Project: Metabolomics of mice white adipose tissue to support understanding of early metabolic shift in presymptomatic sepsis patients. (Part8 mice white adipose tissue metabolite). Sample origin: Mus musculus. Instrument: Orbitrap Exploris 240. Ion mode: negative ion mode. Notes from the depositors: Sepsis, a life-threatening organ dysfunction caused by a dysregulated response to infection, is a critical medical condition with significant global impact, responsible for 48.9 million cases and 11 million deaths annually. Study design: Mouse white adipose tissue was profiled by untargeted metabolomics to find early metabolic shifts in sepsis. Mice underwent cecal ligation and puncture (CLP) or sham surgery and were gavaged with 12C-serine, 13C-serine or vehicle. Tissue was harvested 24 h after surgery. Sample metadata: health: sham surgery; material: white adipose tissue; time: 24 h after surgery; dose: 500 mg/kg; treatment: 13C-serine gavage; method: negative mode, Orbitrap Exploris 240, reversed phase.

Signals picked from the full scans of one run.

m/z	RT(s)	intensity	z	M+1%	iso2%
455.787	693	3.1e4	-	-	-
444.879	693	3.0e4	-	-	-
237.959	693	2.9e4	-	-	-
481.793	693	2.7e4	-	-	-
219.951	694	1.1e5	-	-	-
112.988	694	4.7e4	-	-	-
538.826	694	4.6e4	-	-	-
541.824	694	4.4e4	-	-	-
673.742	694	4.0e4	-	-	-
101.981	694	4.0e4	-	-	-
550.799	694	3.9e4	-	-	-
778.710	694	3.8e4	-	-	-
860.678	694	3.8e4	-	-	-
166.994	694	3.6e4	-	-	-
477.778	694	3.2e4	-	-	-
402.851	694	3.1e4	-	-	-
193.997	694	3.1e4	-	-	-
321.872	694	2.8e4	-	-	-
102.934	694	8.7e4	-	-	-
147.935	694	3.5e4	-	-	-
553.876	694	3.2e4	-	-	-
340.203	694	2.9e4	-	-	-
463.890	695	4.6e4	-	-	-
271.228	695	4.5e4	-	-	-
184.890	695	4.5e4	-	-	-
630.765	695	3.2e4	-	-	-
394.817	695	3.1e4	-	-	-
355.850	695	3.0e4	-	-	-
319.890	696	3.0e4	-	-	-
212.921	696	5.5e4	-	-	-
186.934	696	4.3e4	-	-	-
624.707	696	3.5e4	-	-	-
336.846	696	3.0e4	-	-	-
130.984	696	3.0e4	-	-	-
134.988	697	3.0e4	-	-	-
522.776	697	3.0e4	-	-	-
219.951	698	9.2e4	-	-	-
250.884	698	4.9e4	-	-	-
288.937	698	3.4e4	-	-	-
507.876	699	4.1e4	-	-	-
166.994	699	3.3e4	-	-	-
535.807	699	3.1e4	-	-	-
407.879	699	2.9e4	-	-	-
186.888	699	3.1e4	-	-	-
174.961	699	3.0e4	-	-	-
209.918	700	4.1e4	-	-	-
123.911	700	3.4e4	-	-	-
172.893	700	2.9e4	-	-	-
147.947	701	5.8e4	-	-	-
216.870	701	4.9e4	-	-	-
271.874	701	4.0e4	-	-	-
235.827	701	3.9e4	-	-	-
143.914	701	3.8e4	-	-	-
251.915	701	3.8e4	-	-	-
328.891	701	3.6e4	-	-	-
426.104	701	3.5e4	-	-	-
171.947	701	3.1e4	-	-	-
660.824	701	6.0e4	-	-	-
339.233	701	5.2e4	-	-	-
598.854	701	4.4e4	-	-	-
333.864	701	3.6e4	-	-	-
290.890	701	3.1e4	-	-	-
778.712	701	3.0e4	-	-	-
304.916	702	3.3e4	-	-	-
756.740	702	3.3e4	-	-	-
128.871	702	3.2e4	-	-	-
348.839	702	2.8e4	-	-	-
261.881	702	2.7e4	-	-	-
219.951	703	1.2e5	-	-	-
550.799	703	3.1e4	-	-	-
209.929	703	2.7e4	-	-	-
233.890	703	4.5e4	-	-	-
206.855	703	4.5e4	-	-	-
390.873	703	4.3e4	-	-	-
766.695	703	4.3e4	-	-	-
518.831	703	3.7e4	-	-	-
403.850	703	2.9e4	-	-	-
342.854	704	4.9e4	-	-	-
468.816	704	4.3e4	-	-	-
147.939	704	3.7e4	-	-	-
679.705	704	2.8e4	-	-	-
372.901	705	3.7e4	-	-	-
147.942	705	3.5e4	-	-	-
262.859	705	3.1e4	-	-	-
680.058	705	1.1e5	1	61	-
102.933	705	7.5e4	-	-	-
164.836	705	4.5e4	-	-	-
285.853	705	3.8e4	-	-	-
147.935	705	3.8e4	-	-	-
114.949	705	3.3e4	-	-	-
493.819	705	2.9e4	-	-	-
191.937	705	2.8e4	-	-	-
670.029	706	7.2e4	-	-	-
672.027	706	4.6e4	-	-	-
200.859	707	1.2e5	-	-	-
312.837	707	6.2e4	-	-	-
223.951	707	5.0e4	-	-	-
201.867	707	4.8e4	-	-	-
182.902	707	4.1e4	-	-	-
235.827	707	4.1e4	-	-	-
86.947	707	4.0e4	-	-	-
199.894	707	3.9e4	-	-	-
146.884	707	3.8e4	-	-	-
202.929	707	3.7e4	-	-	-
118.993	707	3.6e4	-	-	-
477.779	707	3.3e4	-	-	-
451.808	707	3.1e4	-	-	-
171.947	707	2.9e4	-	-	-
199.851	707	2.9e4	-	-	-
305.910	707	2.7e4	-	-	-
602.765	707	2.6e4	-	-	-
234.932	707	2.6e4	-	-	-
219.951	707	9.6e4	-	-	-
414.851	707	4.1e4	-	-	-
176.949	707	3.6e4	-	-	-
343.893	707	2.7e4	-	-	-
328.891	707	2.6e4	-	-	-
349.867	708	5.6e4	-	-	-
624.707	708	4.4e4	-	-	-
538.801	708	3.8e4	-	-	-
156.895	708	3.3e4	-	-	-
330.827	708	3.2e4	-	-	-
557.871	708	3.1e4	-	-	-
133.904	709	4.4e4	-	-	-
305.870	709	4.2e4	-	-	-
141.936	709	3.7e4	-	-	-
189.940	709	3.5e4	-	-	-
394.818	709	3.1e4	-	-	-
553.876	709	3.8e4	-	-	-
325.907	709	3.7e4	-	-	-
131.935	709	3.0e4	-	-	-
314.848	709	2.8e4	-	-	-
488.778	710	3.9e4	-	-	-
117.000	710	3.8e4	-	-	-
594.838	710	3.8e4	-	-	-
530.792	710	3.3e4	-	-	-
146.942	710	2.8e4	-	-	-
561.865	710	2.7e4	-	-	-
218.868	710	2.7e4	-	-	-
223.901	711	1.2e5	-	-	-
104.929	711	4.8e4	-	-	-
541.824	711	4.1e4	-	-	-
417.850	711	3.5e4	-	-	-
237.959	711	2.7e4	-	-	-
192.890	711	3.6e4	-	-	-
251.915	711	3.6e4	-	-	-
384.874	711	3.4e4	-	-	-
318.891	711	3.2e4	-	-	-
173.876	711	3.1e4	-	-	-
598.855	711	3.1e4	-	-	-
612.749	711	3.0e4	-	-	-
259.872	712	3.8e4	-	-	-
321.872	712	3.4e4	-	-	-
171.947	712	2.9e4	-	-	-
230.905	712	2.9e4	-	-	-
219.951	713	1.0e5	-	-	-
187.889	713	4.8e4	-	-	-
437.814	713	4.5e4	-	-	-
209.919	713	4.3e4	-	-	-
535.807	713	4.1e4	-	-	-
556.720	713	3.3e4	-	-	-
221.843	713	3.3e4	-	-	-
608.735	713	3.0e4	-	-	-
204.897	713	2.6e4	-	-	-
418.846	713	3.8e4	-	-	-
860.677	713	3.3e4	-	-	-
539.826	713	3.0e4	-	-	-
527.808	713	2.6e4	-	-	-
102.933	714	7.5e4	-	-	-
178.904	714	3.9e4	-	-	-
355.849	714	3.6e4	-	-	-
130.984	714	3.2e4	-	-	-
290.890	714	3.2e4	-	-	-
319.890	714	3.0e4	-	-	-
340.203	714	2.6e4	-	-	-
157.863	715	3.9e4	-	-	-
517.779	715	3.6e4	-	-	-
214.880	715	3.6e4	-	-	-
284.878	715	3.4e4	-	-	-
348.839	715	3.2e4	-	-	-
256.921	715	4.1e4	-	-	-
248.922	715	3.7e4	-	-	-
550.799	715	3.6e4	-	-	-
579.814	715	3.2e4	-	-	-
209.929	715	2.7e4	-	-	-
141.868	715	2.6e4	-	-	-
790.694	716	4.2e4	-	-	-
166.994	716	4.0e4	-	-	-
328.891	716	3.5e4	-	-	-
679.704	716	3.1e4	-	-	-
385.164	716	2.7e4	-	-	-
147.935	717	3.6e4	-	-	-
235.827	717	3.1e4	-	-	-
285.853	717	3.0e4	-	-	-
690.750	717	3.9e4	-	-	-
266.896	717	3.7e4	-	-	-
299.825	717	3.4e4	-	-	-
262.858	717	3.1e4	-	-	-
253.965	717	2.7e4	-	-	-
426.829	718	4.8e4	-	-	-
191.946	718	4.2e4	-	-	-
238.858	718	3.9e4	-	-	-
538.801	718	3.7e4	-	-	-
208.977	718	3.2e4	-	-	-
131.944	718	3.1e4	-	-	-
367.877	718	2.9e4	-	-	-
173.875	718	2.8e4	-	-	-
403.849	718	2.7e4	-	-	-
305.860	719	5.1e4	-	-	-
598.854	719	4.0e4	-	-	-
288.936	719	3.9e4	-	-	-
305.910	719	3.8e4	-	-	-
292.883	719	3.6e4	-	-	-
561.865	719	3.4e4	-	-	-
257.906	719	2.7e4	-	-	-
236.920	719	2.7e4	-	-	-
669.749	720	3.7e4	-	-	-
463.889	720	3.4e4	-	-	-
128.871	720	3.0e4	-	-	-
186.113	720	2.9e4	-	-	-
320.834	720	2.7e4	-	-	-
178.961	721	3.6e4	-	-	-
156.895	721	3.5e4	-	-	-
147.939	721	3.3e4	-	-	-
343.893	721	3.7e4	-	-	-
325.906	721	3.7e4	-	-	-
218.868	721	3.6e4	-	-	-
483.791	721	3.5e4	-	-	-
102.934	722	8.0e4	-	-	-
175.962	722	5.2e4	-	-	-
228.897	722	3.9e4	-	-	-
541.823	722	3.6e4	-	-	-
748.724	722	3.6e4	-	-	-
324.908	722	3.6e4	-	-	-
330.899	722	3.5e4	-	-	-
498.850	722	3.3e4	-	-	-
356.129	722	3.6e4	-	-	-
464.803	723	4.5e4	-	-	-
187.889	723	4.0e4	-	-	-
157.863	723	3.7e4	-	-	-
214.880	723	3.5e4	-	-	-
189.940	723	3.4e4	-	-	-
756.739	723	3.1e4	-	-	-
209.918	723	2.8e4	-	-	-
466.796	723	2.6e4	-	-	-
398.887	724	3.7e4	-	-	-
171.947	724	3.0e4	-	-	-
219.951	724	1.1e5	-	-	-
187.097	724	3.9e4	-	-	-
507.876	724	3.3e4	-	-	-
257.920	725	4.5e4	-	-	-
251.915	725	3.7e4	-	-	-
582.881	725	3.0e4	-	-	-
418.846	725	2.8e4	-	-	-
89.941	726	4.1e4	-	-	-
170.833	726	3.8e4	-	-	-
414.851	726	3.7e4	-	-	-
131.944	726	3.4e4	-	-	-
114.949	726	3.2e4	-	-	-
455.786	726	2.9e4	-	-	-
318.891	726	2.9e4	-	-	-
174.961	726	2.7e4	-	-	-
766.694	726	2.7e4	-	-	-
669.749	726	3.9e4	-	-	-
320.834	726	3.4e4	-	-	-
402.851	726	3.3e4	-	-	-
256.868	726	3.3e4	-	-	-
452.923	726	3.2e4	-	-	-
204.974	726	2.8e4	-	-	-
191.932	727	6.2e4	-	-	-
221.842	727	4.0e4	-	-	-
450.842	727	3.3e4	-	-	-
333.865	727	3.1e4	-	-	-
344.864	727	3.1e4	-	-	-
493.819	727	3.0e4	-	-	-
617.768	728	3.8e4	-	-	-
222.841	728	3.4e4	-	-	-
611.717	728	3.4e4	-	-	-
319.890	728	3.3e4	-	-	-
579.812	728	3.1e4	-	-	-
340.203	728	3.1e4	-	-	-
641.777	728	3.5e4	-	-	-
539.825	729	3.9e4	-	-	-
616.768	729	3.4e4	-	-	-
290.890	729	3.3e4	-	-	-
285.853	729	3.0e4	-	-	-
591.762	729	2.8e4	-	-	-
654.806	730	4.6e4	-	-	-
464.163	730	4.2e4	-	-	-
141.936	730	4.2e4	-	-	-
172.894	730	3.6e4	-	-	-
437.814	730	3.5e4	-	-	-
451.808	730	3.4e4	-	-	-
667.704	730	3.3e4	-	-	-
394.817	730	3.2e4	-	-	-
117.000	730	3.1e4	-	-	-
342.825	730	2.8e4	-	-	-
167.924	730	2.8e4	-	-	-
556.720	730	2.6e4	-	-	-
102.934	730	6.9e4	-	-	-
778.711	730	3.6e4	-	-	-
367.877	730	3.3e4	-	-	-
507.876	730	3.2e4	-	-	-
481.793	730	2.7e4	-	-	-
321.872	730	2.7e4	-	-	-
165.894	731	3.8e4	-	-	-
597.790	731	3.1e4	-	-	-
284.878	731	3.0e4	-	-	-
86.947	731	2.9e4	-	-	-
160.893	732	4.8e4	-	-	-
209.919	732	4.3e4	-	-	-
522.777	732	3.8e4	-	-	-
261.881	732	2.9e4	-	-	-
544.819	732	4.6e4	-	-	-
260.902	732	4.1e4	-	-	-
525.772	732	3.6e4	-	-	-
101.981	732	3.1e4	-	-	-
756.741	732	3.0e4	-	-	-
199.887	733	4.7e4	-	-	-
519.778	733	4.1e4	-	-	-
262.858	733	3.6e4	-	-	-
594.837	733	3.3e4	-	-	-
550.800	733	3.2e4	-	-	-
204.974	734	2.9e4	-	-	-
288.936	734	4.4e4	-	-	-
598.855	734	3.9e4	-	-	-
191.946	734	3.2e4	-	-	-
147.942	734	3.1e4	-	-	-
328.891	734	2.6e4	-	-	-
146.884	735	3.3e4	-	-	-
173.876	735	3.2e4	-	-	-
182.902	735	3.1e4	-	-	-
333.864	735	2.6e4	-	-	-
159.887	736	4.5e4	-	-	-
274.960	736	4.3e4	-	-	-
324.908	736	3.7e4	-	-	-
553.876	736	3.7e4	-	-	-
464.164	736	3.4e4	-	-	-
766.695	736	3.3e4	-	-	-
348.839	736	3.1e4	-	-	-
223.901	736	1.3e5	-	-	-
312.836	736	6.6e4	-	-	-
747.692	736	6.0e4	-	-	-
126.874	736	5.7e4	-	-	-
222.841	736	4.3e4	-	-	-
131.944	736	4.2e4	-	-	-
162.934	736	3.5e4	-	-	-
235.827	736	3.5e4	-	-	-
203.074	736	3.2e4	-	-	-
488.808	736	2.8e4	-	-	-
494.815	736	2.7e4	-	-	-
219.951	737	1.1e5	-	-	-
330.899	737	3.4e4	-	-	-
606.788	737	3.2e4	-	-	-
244.884	737	3.0e4	-	-	-
178.961	738	4.5e4	-	-	-
166.994	738	4.2e4	-	-	-
690.749	738	3.9e4	-	-	-
535.807	738	3.6e4	-	-	-
417.849	738	3.5e4	-	-	-
178.904	738	3.4e4	-	-	-
214.880	738	3.1e4	-	-	-
130.984	738	3.0e4	-	-	-
530.792	738	2.7e4	-	-	-
496.790	738	5.6e4	-	-	-
624.708	738	4.4e4	-	-	-
251.938	738	3.3e4	-	-	-
285.853	738	3.1e4	-	-	-
236.920	738	3.1e4	-	-	-
557.813	738	2.9e4	-	-	-
433.871	739	3.7e4	-	-	-
218.868	739	3.7e4	-	-	-
579.812	739	3.5e4	-	-	-
324.846	739	3.3e4	-	-	-
611.717	739	3.2e4	-	-	-
256.868	739	3.0e4	-	-	-
451.808	739	3.0e4	-	-	-
175.962	740	5.2e4	-	-	-
418.846	740	3.5e4	-	-	-
495.791	740	3.4e4	-	-	-
667.704	740	3.3e4	-	-	-
292.883	740	2.9e4	-	-	-
158.893	740	2.7e4	-	-	-
306.924	740	5.1e4	-	-	-
299.825	740	4.0e4	-	-	-
398.887	740	3.2e4	-	-	-
123.911	740	3.2e4	-	-	-
174.961	740	3.0e4	-	-	-
248.922	741	4.2e4	-	-	-
284.878	741	4.1e4	-	-	-
228.897	741	3.3e4	-	-	-
114.949	741	3.0e4	-	-	-
86.947	741	3.0e4	-	-	-
189.940	741	2.9e4	-	-	-
493.819	741	2.8e4	-	-	-
372.900	742	4.1e4	-	-	-
598.854	742	3.6e4	-	-	-
525.772	742	3.4e4	-	-	-
221.842	742	2.9e4	-	-	-
204.974	742	2.9e4	-	-	-
